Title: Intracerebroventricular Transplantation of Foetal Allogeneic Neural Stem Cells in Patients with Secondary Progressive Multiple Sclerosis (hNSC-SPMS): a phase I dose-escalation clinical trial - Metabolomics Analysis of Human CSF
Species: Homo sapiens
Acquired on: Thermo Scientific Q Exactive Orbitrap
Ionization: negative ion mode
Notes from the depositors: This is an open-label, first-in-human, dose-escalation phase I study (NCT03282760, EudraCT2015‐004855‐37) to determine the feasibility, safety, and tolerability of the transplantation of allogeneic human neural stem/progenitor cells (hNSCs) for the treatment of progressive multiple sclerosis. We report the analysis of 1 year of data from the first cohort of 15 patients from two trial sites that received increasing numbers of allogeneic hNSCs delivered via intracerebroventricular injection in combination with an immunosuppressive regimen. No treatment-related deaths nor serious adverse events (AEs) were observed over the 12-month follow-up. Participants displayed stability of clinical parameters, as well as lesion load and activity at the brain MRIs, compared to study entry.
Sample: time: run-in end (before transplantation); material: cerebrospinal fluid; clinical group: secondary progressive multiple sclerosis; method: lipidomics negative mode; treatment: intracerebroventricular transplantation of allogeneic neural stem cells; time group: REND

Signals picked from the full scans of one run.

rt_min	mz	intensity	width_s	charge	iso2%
4.83	450.980	6.5e3	4	-	-
4.83	222.113	5.8e3	2	-	-
4.84	507.085	9.6e3	11	-	-
4.84	450.044	8.7e3	4	-	-
4.84	655.159	8.7e3	14	-	-
4.84	242.867	8.1e3	7	-	-
4.84	301.006	7.5e3	10	-	-
4.85	672.101	2.7e4	10	-	-
4.85	179.859	7.6e3	5	-	-
4.85	267.233	7.5e3	6	-	-
4.85	264.172	5.3e3	4	-	-
4.85	224.032	4.6e4	5	-	-
4.85	203.093	8.8e3	7	-	-
4.85	232.965	7.5e3	5	-	-
4.85	298.247	7.3e3	6	-	-
4.85	280.167	6.9e3	3	-	-
4.85	331.959	6.9e3	8	-	-
4.86	674.098	8.9e3	7	-	-
4.86	264.182	7.9e3	7	-	-
4.86	247.054	6.1e3	5	-	-
4.86	368.977	6.1e3	6	-	-
4.86	271.861	5.9e3	3	-	-
4.87	473.218	1.0e4	15	-	-
4.87	232.062	9.2e3	13	-	-
4.87	225.149	8.1e3	12	-	-
4.87	179.118	7.4e3	5	-	-
4.87	285.207	7.4e3	5	-	-
4.87	341.209	7.0e3	3	-	-
4.87	131.070	5.3e3	4	-	-
4.87	223.377	1.3e4	8	-	-
4.87	221.025	1.0e4	12	-	-
4.87	240.161	9.0e3	12	-	-
4.87	449.061	6.3e3	5	-	-
4.87	322.178	6.1e3	2	-	-
4.88	158.126	8.0e3	11	-	-
4.88	223.082	7.5e3	8	-	-
4.88	212.849	6.9e3	5	-	-
4.89	167.070	5.9e3	6	-	-
4.90	179.013	5.8e3	3	-	-
4.90	215.165	5.2e3	2	-	-
4.90	221.067	7.7e3	7	-	-
4.91	272.884	7.9e3	5	-	-
4.94	145.086	7.7e3	13	-	-
4.94	334.897	7.1e3	7	-	-
4.95	277.156	6.2e3	3	-	-
4.95	183.066	5.5e3	3	-	-
4.96	301.006	6.4e3	2	-	-
4.97	324.193	6.1e3	2	-	-
